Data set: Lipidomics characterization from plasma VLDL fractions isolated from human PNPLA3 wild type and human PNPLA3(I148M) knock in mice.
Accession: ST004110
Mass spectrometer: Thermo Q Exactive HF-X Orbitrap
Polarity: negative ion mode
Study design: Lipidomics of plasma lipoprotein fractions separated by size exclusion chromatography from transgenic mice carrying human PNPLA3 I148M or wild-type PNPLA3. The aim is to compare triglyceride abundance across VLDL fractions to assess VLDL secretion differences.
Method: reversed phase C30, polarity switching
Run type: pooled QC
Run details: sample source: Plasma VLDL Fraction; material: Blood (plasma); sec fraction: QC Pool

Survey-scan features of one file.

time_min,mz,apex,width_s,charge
12.46,486.9520,2.1e5,17,-
12.46,530.9344,1.4e5,15,-
12.46,280.0899,1.1e5,95,-
12.46,278.1109,7.8e4,10,-
12.46,515.9247,7.4e4,7,-
12.46,216.1176,7.0e4,7,-
12.47,524.9073,8.1e4,11,-
12.47,468.9159,6.6e4,10,-
12.50,237.0757,6.9e4,7,-
12.50,311.1690,6.2e4,4,-
12.52,248.9443,2.9e5,5,-
12.52,776.5464,2.7e5,13,1
12.52,773.5824,8.6e4,9,-
12.53,331.9729,1.1e5,14,-
12.53,446.9062,9.9e4,17,-
12.53,219.0983,7.4e4,11,-
12.53,756.9454,7.0e4,16,-
12.53,245.9889,6.7e4,12,-
12.55,299.9191,8.7e4,13,-
12.55,294.9537,8.1e4,16,-
12.55,346.9974,6.4e4,23,-
12.56,606.8492,2.2e5,54,-
12.56,616.8703,1.1e5,29,-
12.56,587.9060,6.2e4,8,-
12.58,652.8288,1.4e5,19,-
12.58,386.1298,1.0e5,77,-
12.58,642.8075,8.9e4,33,-
12.58,778.6385,8.0e4,10,-
12.59,813.5988,2.2e5,31,-
12.59,608.8463,2.0e5,53,-
12.59,248.8289,1.1e5,60,-
12.59,624.8591,1.1e5,13,-
12.59,341.1082,8.1e4,12,-
12.59,1079.1879,7.5e4,4,-
12.61,962.5367,2.6e5,9,1
12.61,622.8616,2.3e5,55,-
12.61,538.9266,1.8e5,34,-
12.61,367.1350,1.7e5,67,-
12.61,640.8098,1.2e5,36,-
12.61,816.5325,1.1e5,7,-
12.61,331.1128,1.0e5,4,-
12.61,909.5744,9.3e4,9,-
12.61,1030.5245,9.3e4,12,1
12.61,590.8977,7.9e4,23,-
12.61,358.8994,7.7e4,8,-
12.61,838.9490,7.4e4,13,-
12.62,788.5253,2.9e5,8,1
12.62,356.9012,2.0e5,22,-
12.62,206.6400,1.6e5,10,-
12.62,206.6461,1.1e5,12,-
12.62,206.8967,7.2e4,9,-
12.64,656.8231,1.5e5,22,-
12.64,457.1670,1.1e5,28,-
12.64,206.8914,8.2e4,9,-
12.65,536.9292,1.9e5,42,-
12.65,654.8259,1.4e5,54,-
12.65,793.6301,1.4e5,23,-
12.65,744.5643,1.0e5,6,-
12.65,610.8429,8.9e4,53,-
12.65,357.1524,7.6e4,12,-
12.65,446.9063,7.5e4,9,-
12.67,620.8646,2.8e5,54,-
12.67,248.9392,2.7e5,4,-
12.67,584.9062,2.3e5,54,-
12.67,604.8516,1.9e5,57,-
12.67,494.8528,7.9e4,28,-
12.68,550.9452,1.5e5,33,-
12.70,658.8201,9.2e4,30,-
12.70,311.1691,8.2e4,27,-
12.71,346.8720,2.8e5,22,-
12.71,348.8697,2.4e5,22,-
12.71,920.5654,1.1e5,11,1
12.71,327.0927,7.6e4,19,-
12.73,212.9105,2.3e5,3,-
12.73,248.8266,9.7e4,8,-
12.73,638.8131,6.7e4,19,-
12.74,231.0484,7.5e4,23,-
12.74,245.9888,7.2e4,10,-
12.74,735.5820,6.5e4,6,-
12.74,607.8515,6.2e4,6,-
12.75,331.9729,1.0e5,10,-
12.75,385.1346,7.7e4,23,-
12.77,358.8992,8.1e4,8,-
12.77,415.1570,7.8e4,4,-
12.78,649.5535,1.4e5,20,-
12.78,576.8822,1.1e5,27,-
12.78,483.4428,9.6e4,104,-
12.78,864.5780,6.8e4,12,-
12.78,329.0968,6.5e4,12,-
12.80,330.1120,2.5e5,34,-
12.80,249.2144,7.8e4,12,-
12.81,253.1444,1.5e5,13,-
12.81,1006.5237,1.4e5,16,1
12.81,552.9425,1.3e5,60,-
12.81,294.1793,1.0e5,7,-
12.81,554.9389,9.1e4,19,-
12.81,574.8192,9.0e4,13,-
12.81,503.9069,7.3e4,11,-
12.81,534.8669,6.4e4,13,-
12.83,742.5401,2.4e5,8,-
12.83,939.5402,1.6e5,11,-
12.83,1000.5073,1.1e5,11,-
12.83,301.1151,1.1e5,43,-
12.83,480.9608,9.4e4,11,-
12.83,548.8828,8.8e4,18,-
12.83,218.0780,7.9e4,77,-
12.83,470.9130,7.9e4,11,-
12.83,1153.2086,7.7e4,5,-
12.83,634.8809,7.5e4,55,-
12.83,472.9113,7.5e4,28,-
12.83,530.9343,7.3e4,11,-
12.83,540.8347,7.2e4,8,-
12.83,471.9427,6.4e4,10,-
12.84,200.6461,1.9e5,11,-
12.84,792.5326,1.8e5,12,1
12.84,885.5743,1.6e5,14,1
12.84,200.8910,1.5e5,11,-
12.84,224.8864,1.3e5,8,-
12.84,519.9191,1.2e5,21,-
12.84,932.5194,1.1e5,13,1
12.84,1154.2081,9.8e4,20,1
12.84,200.8966,9.3e4,12,-
12.84,329.1195,8.4e4,18,-
12.84,508.8686,8.4e4,14,-
12.84,505.9036,7.5e4,30,-
12.84,1074.5110,7.4e4,11,-
12.84,343.1740,6.9e4,5,-
12.86,223.0283,1.7e5,10,-
12.86,909.5515,1.3e5,8,-
12.86,844.9484,9.2e4,20,-
12.86,329.1583,8.4e4,19,-
12.86,490.8587,7.5e4,26,-
12.86,230.0974,7.3e4,25,-
12.86,506.8728,7.2e4,31,-
12.86,362.8759,7.0e4,15,-
12.86,341.1081,6.7e4,14,-
12.86,231.1102,6.6e4,10,-
12.87,290.1193,1.3e5,88,-
12.87,540.9236,1.1e5,31,-
12.87,802.1443,8.6e4,4,-
12.87,434.9810,8.2e4,8,-
12.87,499.4361,7.2e4,12,-
12.87,566.8926,7.0e4,8,-
12.87,517.9220,6.8e4,7,-
12.87,216.1176,6.5e4,12,-
12.89,806.5739,1.5e5,9,-
12.89,794.6335,9.8e4,24,-
12.89,331.1127,9.1e4,19,-
12.89,749.5824,8.8e4,6,-
12.89,953.5613,8.2e4,9,-
12.89,532.9314,7.8e4,10,-
12.90,344.0907,1.1e5,20,-
12.90,878.5936,8.0e4,7,-
12.91,427.1563,1.2e5,41,-
12.93,570.8906,2.9e5,57,1
12.93,582.9092,1.1e5,53,-
12.94,701.5854,7.7e4,36,-
12.94,612.5939,6.5e4,4,-
12.94,543.0270,6.4e4,11,-
12.96,231.0484,7.2e4,20,-
12.97,896.5647,1.3e5,12,1
12.97,834.5672,8.0e4,7,-
12.97,527.4664,6.6e4,6,-
12.97,244.1066,6.2e4,12,-
12.99,372.1267,9.1e4,34,-
12.99,452.9233,7.2e4,9,-
13.00,331.9730,8.8e4,18,-
13.00,1085.2575,8.7e4,4,-
13.02,446.9064,1.3e5,12,-
13.02,1154.2475,1.0e5,4,-
13.02,299.9191,9.4e4,21,-
13.02,219.0983,6.7e4,25,-
13.02,1156.2418,6.3e4,4,-
13.03,249.0101,1.6e5,7,-
13.03,1153.2484,8.0e4,4,-
13.03,400.1088,6.3e4,13,-
13.03,554.9394,6.2e4,12,-
13.06,384.9357,2.6e5,13,-
13.06,316.9483,2.4e5,10,-
13.06,304.9142,8.3e4,4,-
13.06,353.9547,7.7e4,8,-
13.08,236.1057,6.2e4,7,-
13.09,280.9400,2.3e5,11,-
13.09,294.9538,8.1e4,18,-
13.09,838.9494,7.8e4,11,-
13.09,638.8132,6.5e4,12,-
13.11,642.8073,7.4e4,17,-
13.11,239.0668,6.2e4,8,-
13.12,864.5808,1.4e5,14,-
13.12,735.5825,1.0e5,14,-
13.12,514.8936,8.4e4,11,-
13.12,237.0755,7.1e4,13,-
13.14,658.8201,6.3e4,20,-
13.15,714.5093,2.8e5,7,1
13.15,399.1501,7.4e4,54,-
13.16,212.9105,1.7e5,15,-
13.16,247.9832,1.0e5,4,-
13.16,390.8710,6.8e4,5,-
13.18,225.8970,2.4e5,4,-
13.18,248.9493,2.3e5,20,-
